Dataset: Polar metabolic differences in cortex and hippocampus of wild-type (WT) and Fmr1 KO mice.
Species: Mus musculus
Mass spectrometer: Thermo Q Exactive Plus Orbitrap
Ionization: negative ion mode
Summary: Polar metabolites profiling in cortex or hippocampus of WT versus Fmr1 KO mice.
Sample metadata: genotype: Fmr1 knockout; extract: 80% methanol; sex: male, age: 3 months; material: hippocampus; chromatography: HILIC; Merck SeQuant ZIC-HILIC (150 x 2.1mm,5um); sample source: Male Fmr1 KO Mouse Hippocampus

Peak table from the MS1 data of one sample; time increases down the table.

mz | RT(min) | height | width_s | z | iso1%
172.097 | 2.24 | 5.7e4 | 26 | - | -
155.070 | 2.24 | 4.4e4 | 23 | - | -
889.629 | 2.24 | 3.4e4 | 22 | - | -
215.959 | 2.26 | 1.4e5 | 19 | - | -
213.143 | 2.26 | 3.0e4 | 106 | - | -
96.968 | 2.29 | 3.8e4 | 20 | - | -
125.060 | 2.29 | 3.7e4 | 28 | - | -
123.901 | 2.29 | 3.4e4 | 16 | - | -
938.988 | 2.31 | 4.4e4 | 44 | - | -
100.984 | 2.31 | 3.1e4 | 15 | - | -
144.110 | 2.34 | 4.1e4 | 67 | - | -
930.485 | 2.34 | 3.8e4 | 10 | - | -
149.023 | 2.34 | 3.8e4 | 19 | - | -
77.968 | 2.34 | 3.1e4 | 74 | - | -
200.173 | 2.34 | 3.1e4 | 15 | - | -
91.029 | 2.36 | 3.3e5 | 10 | - | -
199.006 | 2.36 | 3.1e5 | 25 | - | -
213.089 | 2.36 | 8.8e4 | 9 | - | -
188.092 | 2.36 | 5.9e4 | 54 | - | -
174.078 | 2.36 | 5.8e4 | 6 | - | -
133.059 | 2.36 | 5.6e4 | 28 | - | -
136.002 | 2.36 | 4.8e4 | 26 | - | -
137.023 | 2.36 | 4.7e4 | 23 | - | -
135.067 | 2.36 | 4.6e4 | 6 | - | -
142.040 | 2.36 | 4.5e4 | 7 | - | -
160.062 | 2.36 | 4.2e4 | 10 | - | -
214.073 | 2.36 | 4.0e4 | 6 | - | -
159.030 | 2.36 | 4.0e4 | 6 | - | -
120.019 | 2.36 | 3.6e4 | 6 | - | -
151.061 | 2.36 | 3.3e4 | 6 | - | -
100.039 | 2.36 | 3.3e4 | 10 | - | -
110.023 | 2.36 | 3.0e4 | 12 | - | -
211.073 | 2.36 | 3.0e4 | 7 | - | -
176.082 | 2.38 | 3.7e4 | 6 | - | -
201.113 | 2.38 | 3.7e4 | 65 | - | -
212.005 | 2.38 | 3.5e4 | 15 | - | -
200.057 | 2.38 | 3.5e4 | 6 | - | -
169.051 | 2.38 | 3.2e4 | 7 | - | -
181.036 | 2.38 | 3.2e4 | 20 | - | -
131.070 | 2.41 | 7.1e4 | 51 | - | -
